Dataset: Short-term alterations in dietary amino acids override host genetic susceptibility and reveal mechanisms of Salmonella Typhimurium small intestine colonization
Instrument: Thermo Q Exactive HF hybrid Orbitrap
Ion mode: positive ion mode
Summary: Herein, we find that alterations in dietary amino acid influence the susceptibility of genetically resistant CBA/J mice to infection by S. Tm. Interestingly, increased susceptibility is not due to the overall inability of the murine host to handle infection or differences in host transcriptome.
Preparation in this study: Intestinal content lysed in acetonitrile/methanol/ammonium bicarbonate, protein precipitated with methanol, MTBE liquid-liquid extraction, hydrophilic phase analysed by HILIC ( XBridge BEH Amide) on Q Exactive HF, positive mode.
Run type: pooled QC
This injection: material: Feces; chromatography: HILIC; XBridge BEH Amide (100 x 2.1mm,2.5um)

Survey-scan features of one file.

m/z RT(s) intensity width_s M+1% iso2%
440.1121 342 8.2e5 4 - -
346.1972 342 7.8e5 7 - -
378.1690 342 6.1e5 4 - -
351.1760 342 4.4e5 5 - -
320.1451 342 2.0e6 4 - -
186.0874 342 1.7e6 5 - -
221.0955 342 1.6e6 4 - -
243.1339 342 1.6e6 5 12 -
544.3118 342 1.3e6 5 27 19
272.1603 342 1.1e6 5 21 -
170.6031 342 1.0e6 2 - -
171.7379 342 9.8e5 2 - -
208.0640 342 9.7e5 4 - -
111.1477 342 7.2e5 4 - -
344.1452 342 6.4e5 4 - -
661.2669 342 6.1e5 3 41 -
86.0605 342 5.3e5 4 - -
227.1027 342 5.2e5 5 - -
362.1555 342 5.1e5 4 - -
310.1606 342 5.0e5 3 - -
337.1716 342 4.7e5 3 - -
400.1816 342 4.1e5 4 - -
143.1180 342 4.1e5 6 - -
534.3287 342 4.1e5 8 - -
242.1023 342 3.8e5 4 - -
172.1664 342 1.8e6 4 - -
84.0447 342 6.1e5 2 - -
871.3665 342 5.3e5 4 72 -
213.0870 342 3.9e5 5 - -
241.0818 343 6.5e5 4 - -
578.2303 343 6.4e5 3 - -
284.1240 343 3.9e5 5 - -
533.3255 343 1.3e6 9 - -
260.1604 343 1.3e6 7 - -
176.1280 343 8.4e5 4 - -
295.1291 343 7.8e5 4 - -
356.1549 343 6.8e5 5 - -
205.0819 343 6.3e5 5 - -
231.0977 343 5.7e5 4 - -
337.1062 343 5.2e5 3 - -
312.1918 343 4.9e5 5 - -
355.1609 343 4.4e5 4 - -
266.1344 343 4.4e5 4 - -
630.3086 343 4.3e5 5 - -
294.1185 343 4.1e5 4 - -
141.1135 343 3.8e5 4 - -
268.0928 343 9.0e5 4 - -
272.1434 343 8.8e5 5 - -
205.1006 343 5.6e5 4 - -
249.1079 343 5.2e5 4 - -
343.1329 343 4.5e5 5 - -
517.1778 343 1.9e6 4 22 -
224.0779 343 1.3e6 4 - -
447.2082 343 9.8e5 4 18 -
170.6007 343 7.2e5 3 - -
264.1077 343 7.0e5 4 - -
555.1336 343 6.6e5 5 - -
171.7402 343 6.4e5 3 - -
350.1016 343 3.9e5 4 - -
303.0710 344 1.7e6 4 20 -
260.0959 344 1.5e6 4 - -
403.1823 344 3.7e5 4 - -
342.1294 344 2.3e6 5 - -
190.1075 344 1.1e6 5 - -
519.1157 344 8.3e5 6 27 -
245.0768 344 5.1e5 4 - -
310.1760 344 1.0e6 5 - -
413.1237 344 5.4e5 5 - -
245.1496 344 5.0e5 4 - -
539.1595 345 1.1e6 4 24 -
281.0743 345 3.7e5 5 - -
621.3275 345 1.1e6 7 28 -
143.0816 345 6.0e5 4 - -
404.1863 345 5.5e5 5 24 -
416.2292 345 4.7e5 5 - -
246.1336 345 3.9e5 4 - -
276.1580 346 1.0e6 4 38 -
138.0551 346 1.0e6 12 11 -
154.1618 346 6.8e5 4 - -
325.0529 346 4.0e5 4 - -
102.1278 346 3.7e5 18 - -
279.1339 346 1.4e6 15 - -
147.1208 346 6.1e5 5 - -
271.1223 347 4.7e5 5 - -
226.1551 347 3.8e5 5 - -
403.1641 347 4.0e5 10 - -
122.0712 347 9.5e5 2 8 -
402.1606 348 1.8e6 11 - -
209.1034 348 1.6e6 4 9 -
122.0712 348 1.2e6 2 7 -
144.0479 349 4.2e5 6 - -
423.0898 349 1.0e6 6 - -
146.1289 349 5.4e5 6 - -
221.0921 349 4.5e5 7 - -
407.1160 349 2.4e6 8 15 -
446.2608 352 4.2e5 16 - -
700.3337 352 3.8e5 6 37 12
233.1497 353 6.1e5 6 14 -
72.0808 354 2.6e6 1 - -
104.0707 354 4.0e5 6 - -
